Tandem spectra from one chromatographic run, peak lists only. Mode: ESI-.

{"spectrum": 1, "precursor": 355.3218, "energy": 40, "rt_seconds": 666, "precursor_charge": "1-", "ions": [[71.049, 7], [141.974, 5], [153.078, 4], [172.117, 4], [267.271, 6], [281.286, 5], [300.978, 26], [309.318, 10], [355.322, 100]]}

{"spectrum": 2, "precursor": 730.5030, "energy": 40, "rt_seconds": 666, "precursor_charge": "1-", "ions": [[78.958, 70], [152.996, 50], [255.234, 55], [271.232, 100], [300.947, 35], [300.969, 32], [301.007, 75], [339.935, 40], [344.806, 37], [370.431, 41], [730.512, 43]]}

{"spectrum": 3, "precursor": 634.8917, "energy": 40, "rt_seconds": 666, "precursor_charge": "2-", "ions": [[88.209, 33], [89.046, 31], [127.067, 30], [216.278, 32], [220.596, 100], [220.620, 60], [245.983, 37], [255.233, 75], [300.980, 42], [473.708, 40], [672.614, 39], [696.999, 33]]}

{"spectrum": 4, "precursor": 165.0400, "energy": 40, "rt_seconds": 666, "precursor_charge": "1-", "ions": [[74.990, 7], [91.021, 4], [149.009, 100], [165.040, 30]]}

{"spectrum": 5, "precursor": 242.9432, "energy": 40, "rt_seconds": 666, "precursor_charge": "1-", "ions": [[118.965, 14], [146.960, 72], [160.977, 3], [174.955, 100]]}

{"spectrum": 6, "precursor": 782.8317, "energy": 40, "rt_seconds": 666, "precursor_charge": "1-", "ions": [[208.005, 30], [231.795, 30], [300.972, 78], [301.013, 100], [403.340, 33], [710.749, 50]]}

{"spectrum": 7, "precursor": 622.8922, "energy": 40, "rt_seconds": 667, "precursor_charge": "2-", "ions": [[227.145, 15], [293.779, 18], [300.990, 100], [616.113, 17], [675.790, 20], [710.932, 37], [834.238, 18]]}

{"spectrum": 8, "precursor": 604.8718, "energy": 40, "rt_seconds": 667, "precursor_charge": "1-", "ions": [[50.054, 14], [110.028, 16], [136.065, 17], [300.985, 100], [537.561, 14], [545.556, 13]]}

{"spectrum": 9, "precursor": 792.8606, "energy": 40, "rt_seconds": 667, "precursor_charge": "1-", "ions": [[62.379, 17], [67.547, 12], [112.985, 19], [217.538, 100], [241.890, 12], [300.985, 26]]}

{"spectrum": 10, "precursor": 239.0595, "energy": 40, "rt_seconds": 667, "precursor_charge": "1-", "ions": [[74.990, 5], [91.021, 7], [102.956, 21], [223.005, 4], [223.028, 100], [239.063, 3]]}

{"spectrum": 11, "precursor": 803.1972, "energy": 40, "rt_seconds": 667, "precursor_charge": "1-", "ions": [[96.102, 23], [300.971, 100], [301.014, 68], [335.410, 24], [710.789, 49], [710.915, 30], [778.439, 23]]}

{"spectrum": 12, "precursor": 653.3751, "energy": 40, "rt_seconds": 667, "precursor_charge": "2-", "ions": [[122.927, 20], [125.023, 19], [137.105, 19], [194.414, 16], [206.845, 17], [255.233, 78], [300.967, 31], [301.008, 95], [397.134, 100], [415.145, 19], [710.520, 31], [710.641, 37]]}

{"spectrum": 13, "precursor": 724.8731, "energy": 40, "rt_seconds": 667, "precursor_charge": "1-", "ions": [[97.045, 13], [99.889, 11], [112.984, 57], [213.955, 86], [213.982, 100], [248.963, 25], [300.967, 25], [301.009, 42], [316.952, 30], [423.464, 11]]}

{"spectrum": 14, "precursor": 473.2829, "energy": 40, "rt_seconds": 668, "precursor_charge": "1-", "ions": [[50.955, 3], [70.049, 3], [94.088, 3], [96.027, 3], [205.161, 11], [300.983, 30], [421.189, 4], [457.255, 4], [473.282, 100]]}

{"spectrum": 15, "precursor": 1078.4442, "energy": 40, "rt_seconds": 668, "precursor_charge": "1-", "ions": [[228.791, 22], [271.753, 26], [279.238, 34], [301.006, 100], [710.189, 33], [738.517, 28], [1056.499, 20]]}

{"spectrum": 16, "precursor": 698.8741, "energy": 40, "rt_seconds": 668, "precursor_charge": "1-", "ions": [[172.900, 21], [300.968, 56], [301.010, 100], [308.868, 21], [458.822, 18], [664.211, 21]]}

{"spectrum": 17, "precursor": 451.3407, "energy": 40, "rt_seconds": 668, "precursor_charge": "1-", "ions": [[75.951, 5], [110.975, 79], [148.134, 6], [178.963, 42], [246.728, 6], [301.000, 44], [337.347, 33], [383.354, 100]]}

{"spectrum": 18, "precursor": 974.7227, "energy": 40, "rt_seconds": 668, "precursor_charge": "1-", "ions": [[143.044, 14], [157.806, 14], [204.994, 13], [253.221, 18], [279.237, 24], [300.984, 100], [709.636, 27]]}

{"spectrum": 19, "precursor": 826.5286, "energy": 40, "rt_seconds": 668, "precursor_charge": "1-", "ions": [[112.031, 7], [118.871, 7], [150.827, 9], [214.853, 100], [300.992, 28]]}

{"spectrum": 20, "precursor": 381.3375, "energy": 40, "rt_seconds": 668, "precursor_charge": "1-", "ions": [[154.108, 7], [173.899, 7], [174.956, 8], [176.961, 10], [300.961, 10], [301.004, 47], [305.102, 7], [381.337, 100]]}

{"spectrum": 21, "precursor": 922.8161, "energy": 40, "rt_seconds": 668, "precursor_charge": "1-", "ions": [[88.041, 20], [154.201, 29], [162.859, 20], [275.055, 24], [300.989, 100], [915.777, 23]]}

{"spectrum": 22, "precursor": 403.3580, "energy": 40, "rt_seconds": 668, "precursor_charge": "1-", "ions": [[81.034, 2], [83.032, 1], [94.878, 1], [100.933, 2], [115.920, 4], [129.876, 1], [130.943, 7], [161.934, 1], [198.934, 2], [207.086, 1], [286.802, 1], [300.992, 4], [361.348, 5], [403.358, 100]]}

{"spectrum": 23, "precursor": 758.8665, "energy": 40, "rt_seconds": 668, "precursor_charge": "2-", "ions": [[128.965, 5], [159.059, 4], [178.836, 5], [224.498, 4], [225.222, 5], [255.234, 7], [300.965, 8], [301.007, 30], [339.032, 5], [428.333, 6], [550.478, 6], [710.745, 10], [712.538, 100], [1180.355, 6]]}

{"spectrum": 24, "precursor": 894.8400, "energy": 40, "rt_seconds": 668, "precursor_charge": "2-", "ions": [[214.339, 100], [300.979, 25], [322.558, 7], [348.806, 6], [475.473, 7], [495.524, 9], [840.559, 7]]}

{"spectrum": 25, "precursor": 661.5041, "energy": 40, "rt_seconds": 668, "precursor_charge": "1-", "ions": [[68.903, 12], [84.069, 14], [151.911, 13], [170.183, 15], [300.982, 100], [464.104, 15], [640.946, 17]]}

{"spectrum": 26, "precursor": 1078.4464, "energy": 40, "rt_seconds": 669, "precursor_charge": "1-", "ions": [[152.810, 13], [210.020, 12], [214.163, 100], [214.190, 83], [300.992, 60], [804.201, 14]]}

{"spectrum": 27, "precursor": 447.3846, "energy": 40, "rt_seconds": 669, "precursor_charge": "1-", "ions": [[146.960, 45], [174.955, 100], [242.943, 41], [300.965, 3], [301.007, 9], [310.930, 5], [447.386, 65]]}

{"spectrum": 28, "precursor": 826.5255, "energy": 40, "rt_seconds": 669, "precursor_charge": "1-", "ions": [[65.987, 8], [173.196, 10], [186.139, 10], [219.860, 9], [279.237, 17], [300.986, 100], [362.368, 10], [640.054, 10], [711.417, 28]]}

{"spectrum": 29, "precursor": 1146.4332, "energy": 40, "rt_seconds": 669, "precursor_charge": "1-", "ions": [[81.035, 13], [214.118, 15], [219.907, 15], [300.979, 100], [463.851, 16], [709.983, 37]]}

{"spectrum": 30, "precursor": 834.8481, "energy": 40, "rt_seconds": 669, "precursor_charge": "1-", "ions": [[99.069, 28], [291.133, 28], [300.981, 100], [472.262, 29], [540.876, 34]]}

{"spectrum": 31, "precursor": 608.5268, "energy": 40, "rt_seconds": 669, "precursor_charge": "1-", "ions": [[119.001, 21], [300.967, 34], [301.008, 100], [307.041, 20], [349.262, 20]]}

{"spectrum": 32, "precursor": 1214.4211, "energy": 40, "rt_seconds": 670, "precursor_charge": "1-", "ions": [[183.852, 65], [300.973, 89], [301.005, 100], [439.051, 73], [498.540, 62], [668.167, 72], [896.588, 64], [1191.922, 68]]}

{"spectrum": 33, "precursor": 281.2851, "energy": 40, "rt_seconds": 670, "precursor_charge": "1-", "ions": [[102.956, 3], [116.996, 2], [155.189, 2], [209.086, 2], [210.913, 2], [221.005, 3], [240.992, 6], [261.000, 4], [279.273, 5], [281.289, 100]]}

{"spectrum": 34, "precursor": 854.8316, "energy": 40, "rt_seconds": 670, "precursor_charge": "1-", "ions": [[300.922, 24], [300.983, 100], [301.045, 41], [369.979, 26], [390.041, 22], [462.475, 23], [847.571, 23]]}

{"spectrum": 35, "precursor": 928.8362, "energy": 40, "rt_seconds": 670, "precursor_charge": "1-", "ions": [[67.366, 8], [96.534, 9], [176.956, 8], [215.489, 100], [279.380, 8], [301.005, 21], [509.497, 9]]}

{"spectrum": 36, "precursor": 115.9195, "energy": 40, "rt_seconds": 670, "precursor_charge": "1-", "ions": [[50.564, 7], [53.270, 6], [54.805, 7], [62.456, 17], [76.862, 6], [96.311, 7], [99.926, 20], [115.920, 100]]}

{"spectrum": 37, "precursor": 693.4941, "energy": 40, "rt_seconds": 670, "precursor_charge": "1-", "ions": [[78.959, 14], [121.031, 8], [152.996, 23], [214.986, 100], [232.733, 9], [277.218, 15], [279.237, 14], [300.987, 29]]}

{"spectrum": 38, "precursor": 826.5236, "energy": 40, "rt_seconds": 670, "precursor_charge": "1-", "ions": [[145.061, 24], [214.265, 95], [236.998, 26], [274.342, 25], [279.235, 31], [300.985, 100], [639.548, 27], [683.007, 30]]}

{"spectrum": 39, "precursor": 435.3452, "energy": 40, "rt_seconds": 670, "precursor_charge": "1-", "ions": [[112.852, 7], [155.067, 6], [216.232, 59], [230.904, 7], [269.017, 6], [300.985, 18], [367.358, 100], [435.347, 93]]}

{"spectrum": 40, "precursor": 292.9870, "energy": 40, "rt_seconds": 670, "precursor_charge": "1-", "ions": [[82.084, 6], [89.023, 100], [91.012, 5], [96.959, 77], [112.984, 5], [156.998, 11], [157.011, 66], [213.951, 13], [213.976, 85], [220.149, 11], [236.108, 8], [257.164, 6], [272.999, 11], [292.989, 8]]}

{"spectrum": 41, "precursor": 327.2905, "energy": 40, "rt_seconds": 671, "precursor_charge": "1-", "ions": [[279.270, 3], [281.285, 46], [309.279, 1], [327.290, 100]]}

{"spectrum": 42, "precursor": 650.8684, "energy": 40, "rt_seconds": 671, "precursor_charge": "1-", "ions": [[63.938, 11], [158.960, 10], [174.958, 12], [300.995, 100], [544.150, 10]]}

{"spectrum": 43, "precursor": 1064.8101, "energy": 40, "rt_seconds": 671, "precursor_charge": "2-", "ions": [[149.644, 13], [168.574, 14], [201.278, 13], [300.995, 100], [710.388, 31], [943.248, 16], [1212.108, 19], [1981.691, 18]]}

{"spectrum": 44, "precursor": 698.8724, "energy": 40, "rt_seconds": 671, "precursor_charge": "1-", "ions": [[131.068, 17], [216.133, 34], [216.160, 100], [300.969, 25], [301.005, 31], [347.272, 14], [516.615, 13]]}

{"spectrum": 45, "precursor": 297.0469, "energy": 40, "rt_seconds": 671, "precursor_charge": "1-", "ions": [[66.028, 5], [92.928, 13], [102.956, 9], [116.986, 6], [132.980, 22], [149.009, 43], [160.975, 39], [228.967, 7], [256.985, 9], [261.310, 6], [264.988, 19], [276.991, 6], [281.018, 11], [286.911, 5], [297.047, 100]]}

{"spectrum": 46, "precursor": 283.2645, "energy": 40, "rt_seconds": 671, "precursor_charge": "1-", "ions": [[150.874, 2], [216.991, 4], [242.989, 3], [262.995, 3], [267.080, 2], [283.264, 100]]}

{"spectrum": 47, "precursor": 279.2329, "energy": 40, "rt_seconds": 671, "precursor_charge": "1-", "ions": [[238.996, 1], [279.233, 100]]}

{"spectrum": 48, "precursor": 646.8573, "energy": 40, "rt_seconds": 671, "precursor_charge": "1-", "ions": [[142.922, 22], [159.050, 21], [211.122, 24], [300.973, 100], [301.016, 52], [417.695, 21], [578.437, 28]]}

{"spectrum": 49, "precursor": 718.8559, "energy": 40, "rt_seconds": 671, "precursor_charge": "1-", "ions": [[195.021, 18], [300.966, 40], [301.008, 100], [437.928, 20], [513.176, 19], [568.229, 19], [709.269, 32], [709.389, 26]]}

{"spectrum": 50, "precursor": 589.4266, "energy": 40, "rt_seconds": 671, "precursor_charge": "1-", "ions": [[112.985, 100], [180.972, 19], [248.960, 50], [300.993, 4], [316.948, 27], [384.935, 3], [589.428, 5]]}

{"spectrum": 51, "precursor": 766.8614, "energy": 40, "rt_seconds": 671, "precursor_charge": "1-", "ions": [[76.994, 11], [169.211, 11], [279.236, 27], [300.980, 100], [301.022, 27], [711.888, 19], [712.019, 25]]}

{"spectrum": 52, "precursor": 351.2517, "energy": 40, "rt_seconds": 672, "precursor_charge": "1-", "ions": [[283.264, 100], [300.981, 18], [351.251, 70]]}

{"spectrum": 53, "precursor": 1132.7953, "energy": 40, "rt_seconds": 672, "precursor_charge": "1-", "ions": [[156.831, 14], [300.982, 100], [433.243, 14], [709.515, 26], [847.710, 15]]}

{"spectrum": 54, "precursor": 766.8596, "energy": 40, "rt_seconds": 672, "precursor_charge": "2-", "ions": [[149.366, 8], [272.448, 11], [279.233, 100], [300.867, 12], [300.999, 59], [504.314, 10], [710.081, 19], [1081.651, 10]]}

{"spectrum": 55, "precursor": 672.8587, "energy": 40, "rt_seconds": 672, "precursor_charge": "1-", "ions": [[116.032, 11], [199.230, 11], [300.993, 100], [519.622, 16], [644.096, 12]]}

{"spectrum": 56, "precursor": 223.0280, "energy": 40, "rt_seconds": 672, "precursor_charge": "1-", "ions": [[74.990, 8], [93.000, 3], [112.986, 1], [149.009, 8], [206.997, 4], [223.028, 100]]}

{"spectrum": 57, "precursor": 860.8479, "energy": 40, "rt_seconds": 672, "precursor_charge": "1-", "ions": [[208.248, 30], [300.967, 51], [301.008, 100], [387.079, 28], [495.447, 26], [602.541, 25]]}

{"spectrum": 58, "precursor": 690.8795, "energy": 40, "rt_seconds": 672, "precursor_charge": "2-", "ions": [[112.984, 14], [142.845, 11], [159.007, 13], [300.962, 23], [301.004, 100], [712.644, 38], [984.566, 11]]}

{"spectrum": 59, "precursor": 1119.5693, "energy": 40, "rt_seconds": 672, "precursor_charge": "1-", "ions": [[80.985, 5], [89.868, 5], [134.821, 5], [214.002, 100], [300.982, 23], [357.711, 6], [411.888, 6], [452.166, 6], [896.179, 6]]}

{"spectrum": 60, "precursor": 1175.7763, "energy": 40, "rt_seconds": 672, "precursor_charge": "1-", "ions": [[83.013, 17], [88.996, 9], [205.162, 20], [223.112, 9], [300.962, 17], [301.004, 76], [333.144, 10], [412.789, 10], [711.388, 27], [957.626, 11], [1175.772, 100]]}

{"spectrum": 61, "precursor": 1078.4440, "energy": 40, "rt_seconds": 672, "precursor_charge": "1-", "ions": [[157.086, 11], [168.128, 11], [197.128, 10], [300.981, 100], [711.005, 13], [711.128, 29], [738.516, 21]]}

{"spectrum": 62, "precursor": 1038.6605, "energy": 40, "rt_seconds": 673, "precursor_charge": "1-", "ions": [[89.024, 14], [152.911, 15], [300.998, 100], [366.069, 18], [376.797, 14], [520.058, 16], [710.316, 37], [910.547, 16], [918.194, 18], [927.012, 18]]}

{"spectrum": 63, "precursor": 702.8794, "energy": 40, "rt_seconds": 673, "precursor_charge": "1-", "ions": [[51.923, 23], [151.824, 27], [171.220, 24], [300.989, 100]]}

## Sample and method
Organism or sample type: Triticum aestivum
Instrument: Thermo Q Exactive HF-X Orbitrap
Strain: Zhengmai 7698
Extract: 80% methanol
Method: negative polarity, C18
Material: grain
This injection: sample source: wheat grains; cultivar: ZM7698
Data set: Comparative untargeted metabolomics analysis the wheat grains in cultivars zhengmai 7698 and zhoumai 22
